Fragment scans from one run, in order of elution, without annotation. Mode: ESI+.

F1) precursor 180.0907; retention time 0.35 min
<peak mz="91.0555" i="59"/>, <peak mz="95.0516" i="16"/>, <peak mz="96.0450" i="7"/>, <peak mz="105.0458" i="7"/>, <peak mz="105.0701" i="15"/>, <peak mz="107.0482" i="10"/>, <peak mz="115.0549" i="72"/>, <peak mz="116.0627" i="11"/>, <peak mz="117.0707" i="100"/>, <peak mz="118.0698" i="7"/>, <peak mz="119.0497" i="19"/>, <peak mz="123.0451" i="17"/>, <peak mz="135.0832" i="8"/>, <peak mz="136.0766" i="34"/>, <peak mz="137.0594" i="10"/>, <peak mz="145.0657" i="86"/>, <peak mz="146.0370" i="7"/>, <peak mz="146.0683" i="6"/>, <peak mz="151.0755" i="7"/>, <peak mz="155.0606" i="9"/>, <peak mz="163.0742" i="31"/>, <peak mz="178.0872" i="17"/>

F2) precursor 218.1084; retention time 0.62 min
<peak mz="105.0357" i="63"/>, <peak mz="110.9771" i="15"/>, <peak mz="112.9914" i="17"/>, <peak mz="115.0083" i="22"/>, <peak mz="121.0674" i="13"/>, <peak mz="124.0750" i="34"/>, <peak mz="124.9914" i="14"/>, <peak mz="130.0646" i="19"/>, <peak mz="133.0166" i="16"/>, <peak mz="140.1052" i="15"/>, <peak mz="143.0029" i="13"/>, <peak mz="149.0145" i="16"/>, <peak mz="155.0365" i="14"/>, <peak mz="156.1389" i="25"/>, <peak mz="158.0851" i="18"/>, <peak mz="160.9894" i="25"/>, <peak mz="179.0043" i="40"/>, <peak mz="197.0125" i="73"/>, <peak mz="198.9895" i="17"/>, <peak mz="207.0189" i="15"/>, <peak mz="215.0235" i="100"/>, <peak mz="218.1080" i="49"/>

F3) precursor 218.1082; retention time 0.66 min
<peak mz="95.0499" i="41"/>, <peak mz="96.9985" i="17"/>, <peak mz="105.0345" i="85"/>, <peak mz="112.0759" i="16"/>, <peak mz="114.0452" i="17"/>, <peak mz="115.0085" i="23"/>, <peak mz="131.0011" i="47"/>, <peak mz="133.0177" i="31"/>, <peak mz="134.0593" i="17"/>, <peak mz="149.0130" i="32"/>, <peak mz="151.0321" i="23"/>, <peak mz="157.0835" i="20"/>, <peak mz="169.0205" i="24"/>, <peak mz="171.0339" i="27"/>, <peak mz="179.0013" i="55"/>, <peak mz="189.0469" i="18"/>, <peak mz="191.0581" i="24"/>, <peak mz="197.0130" i="88"/>, <peak mz="203.0600" i="16"/>, <peak mz="207.0566" i="20"/>, <peak mz="215.0238" i="100"/>, <peak mz="218.1088" i="36"/>

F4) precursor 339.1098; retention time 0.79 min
<peak mz="105.0346" i="13"/>, <peak mz="121.0655" i="8"/>, <peak mz="153.0572" i="6"/>, <peak mz="157.0847" i="29"/>, <peak mz="163.0773" i="7"/>, <peak mz="167.0720" i="6"/>, <peak mz="171.0311" i="5"/>, <peak mz="175.0305" i="4"/>, <peak mz="189.0481" i="4"/>, <peak mz="191.0791" i="4"/>, <peak mz="205.0368" i="5"/>, <peak mz="207.0638" i="10"/>, <peak mz="209.0790" i="10"/>, <peak mz="219.0578" i="6"/>, <peak mz="231.0553" i="4"/>, <peak mz="232.1102" i="5"/>, <peak mz="239.0231" i="5"/>, <peak mz="242.0139" i="4"/>, <peak mz="257.0331" i="4"/>, <peak mz="337.1061" i="100"/>, <peak mz="337.1825" i="5"/>, <peak mz="339.1085" i="7"/>

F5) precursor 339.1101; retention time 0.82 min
<peak mz="84.0827" i="5"/>, <peak mz="105.0341" i="10"/>, <peak mz="151.0401" i="4"/>, <peak mz="153.0252" i="4"/>, <peak mz="157.0841" i="21"/>, <peak mz="163.0753" i="9"/>, <peak mz="193.0432" i="5"/>, <peak mz="194.0841" i="5"/>, <peak mz="197.0659" i="4"/>, <peak mz="203.0214" i="9"/>, <peak mz="203.0627" i="5"/>, <peak mz="207.0601" i="6"/>, <peak mz="209.0773" i="8"/>, <peak mz="221.0359" i="5"/>, <peak mz="223.9962" i="7"/>, <peak mz="232.1076" i="5"/>, <peak mz="239.0207" i="5"/>, <peak mz="257.0352" i="9"/>, <peak mz="275.0475" i="5"/>, <peak mz="322.1348" i="5"/>, <peak mz="337.1037" i="100"/>, <peak mz="339.1137" i="8"/>

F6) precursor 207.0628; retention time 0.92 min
<peak mz="84.9609" i="8"/>, <peak mz="91.0551" i="14"/>, <peak mz="105.0390" i="8"/>, <peak mz="115.0558" i="25"/>, <peak mz="117.0564" i="13"/>, <peak mz="118.0657" i="100"/>, <peak mz="119.0676" i="9"/>, <peak mz="130.0661" i="25"/>, <peak mz="132.0821" i="33"/>, <peak mz="142.0655" i="20"/>, <peak mz="143.0731" i="51"/>, <peak mz="144.0807" i="43"/>, <peak mz="146.0606" i="90"/>, <peak mz="147.0365" i="7"/>, <peak mz="147.0632" i="10"/>, <peak mz="156.9736" i="8"/>, <peak mz="159.0907" i="16"/>, <peak mz="170.0613" i="24"/>, <peak mz="173.0501" i="8"/>, <peak mz="174.9870" i="33"/>, <peak mz="184.9704" i="16"/>, <peak mz="188.0710" i="11"/>

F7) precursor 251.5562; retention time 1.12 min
<peak mz="110.9754" i="13"/>, <peak mz="123.0451" i="12"/>, <peak mz="128.9873" i="8"/>, <peak mz="139.0404" i="42"/>, <peak mz="143.0726" i="7"/>, <peak mz="144.0814" i="28"/>, <peak mz="147.0447" i="8"/>, <peak mz="156.0823" i="9"/>, <peak mz="158.0980" i="21"/>, <peak mz="168.0815" i="23"/>, <peak mz="169.0876" i="7"/>, <peak mz="172.0771" i="21"/>, <peak mz="174.9870" i="7"/>, <peak mz="196.0782" i="13"/>, <peak mz="197.0133" i="12"/>, <peak mz="198.9299" i="8"/>, <peak mz="209.0123" i="10"/>, <peak mz="216.9391" i="16"/>, <peak mz="227.0237" i="22"/>, <peak mz="234.9526" i="100"/>, <peak mz="235.9513" i="8"/>, <peak mz="245.0339" i="11"/>

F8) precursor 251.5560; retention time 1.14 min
<peak mz="123.0438" i="16"/>, <peak mz="128.9870" i="9"/>, <peak mz="139.0391" i="35"/>, <peak mz="143.0741" i="11"/>, <peak mz="144.0813" i="46"/>, <peak mz="156.0831" i="8"/>, <peak mz="158.0982" i="20"/>, <peak mz="160.0791" i="9"/>, <peak mz="168.0811" i="23"/>, <peak mz="169.0867" i="9"/>, <peak mz="172.0754" i="22"/>, <peak mz="183.0695" i="8"/>, <peak mz="185.0484" i="9"/>, <peak mz="198.9318" i="9"/>, <peak mz="203.0608" i="13"/>, <peak mz="209.0119" i="12"/>, <peak mz="214.0866" i="12"/>, <peak mz="216.9419" i="17"/>, <peak mz="227.0232" i="16"/>, <peak mz="234.9529" i="100"/>, <peak mz="245.0356" i="13"/>, <peak mz="247.0489" i="9"/>

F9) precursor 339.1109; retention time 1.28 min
<peak mz="95.0510" i="5"/>, <peak mz="98.9755" i="5"/>, <peak mz="105.0348" i="6"/>, <peak mz="110.0710" i="4"/>, <peak mz="123.0457" i="5"/>, <peak mz="139.0400" i="26"/>, <peak mz="144.1031" i="51"/>, <peak mz="163.0762" i="5"/>, <peak mz="165.0563" i="5"/>, <peak mz="181.0881" i="11"/>, <peak mz="183.1003" i="37"/>, <peak mz="203.0589" i="6"/>, <peak mz="211.0262" i="5"/>, <peak mz="215.0586" i="5"/>, <peak mz="225.1092" i="5"/>, <peak mz="227.0591" i="5"/>, <peak mz="240.0169" i="4"/>, <peak mz="247.0482" i="12"/>, <peak mz="291.0909" i="5"/>, <peak mz="314.9279" i="5"/>, <peak mz="337.1055" i="100"/>, <peak mz="339.1077" i="6"/>

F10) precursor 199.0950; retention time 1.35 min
<peak mz="105.0421" i="14"/>, <peak mz="106.9936" i="7"/>, <peak mz="110.0606" i="6"/>, <peak mz="120.9534" i="7"/>, <peak mz="121.0647" i="8"/>, <peak mz="125.0024" i="12"/>, <peak mz="138.0919" i="6"/>, <peak mz="138.9637" i="17"/>, <peak mz="140.9615" i="12"/>, <peak mz="150.9552" i="7"/>, <peak mz="156.9754" i="33"/>, <peak mz="158.9698" i="22"/>, <peak mz="160.9915" i="5"/>, <peak mz="170.9646" i="8"/>, <peak mz="174.0022" i="6"/>, <peak mz="174.9840" i="100"/>, <peak mz="175.9761" i="10"/>, <peak mz="176.9810" i="77"/>, <peak mz="183.0404" i="6"/>, <peak mz="192.9981" i="7"/>, <peak mz="194.9909" i="23"/>, <peak mz="197.0136" i="11"/>

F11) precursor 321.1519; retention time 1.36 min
<peak mz="98.9768" i="6"/>, <peak mz="110.0983" i="4"/>, <peak mz="116.9873" i="7"/>, <peak mz="123.0423" i="5"/>, <peak mz="134.9955" i="5"/>, <peak mz="139.0402" i="29"/>, <peak mz="144.0802" i="6"/>, <peak mz="175.0320" i="4"/>, <peak mz="183.0319" i="4"/>, <peak mz="197.0142" i="6"/>, <peak mz="211.0885" i="7"/>, <peak mz="217.0719" i="5"/>, <peak mz="227.0194" i="6"/>, <peak mz="255.0570" i="4"/>, <peak mz="257.0700" i="5"/>, <peak mz="258.0290" i="6"/>, <peak mz="301.1209" i="5"/>, <peak mz="303.1414" i="100"/>, <peak mz="304.0095" i="7"/>, <peak mz="304.1449" i="13"/>, <peak mz="319.1327" i="10"/>, <peak mz="321.1520" i="29"/>

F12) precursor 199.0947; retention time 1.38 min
<peak mz="84.9605" i="6"/>, <peak mz="95.0501" i="8"/>, <peak mz="95.0868" i="8"/>, <peak mz="105.0375" i="6"/>, <peak mz="106.9929" i="14"/>, <peak mz="107.0489" i="6"/>, <peak mz="120.9529" i="6"/>, <peak mz="123.0784" i="6"/>, <peak mz="125.0042" i="6"/>, <peak mz="137.0584" i="10"/>, <peak mz="138.0890" i="7"/>, <peak mz="138.9635" i="13"/>, <peak mz="140.9614" i="8"/>, <peak mz="147.0339" i="6"/>, <peak mz="156.9763" i="29"/>, <peak mz="158.9716" i="22"/>, <peak mz="174.9830" i="100"/>, <peak mz="176.9820" i="50"/>, <peak mz="179.0028" i="6"/>, <peak mz="192.9845" i="11"/>, <peak mz="194.9928" i="23"/>, <peak mz="197.0108" i="15"/>

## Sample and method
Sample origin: Homo sapiens
MS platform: impact
Material: feces
Extract: methanol-water (1:1)
Clinical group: healthy
Method: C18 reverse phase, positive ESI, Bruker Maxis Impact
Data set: SEED Grants - - Fecal
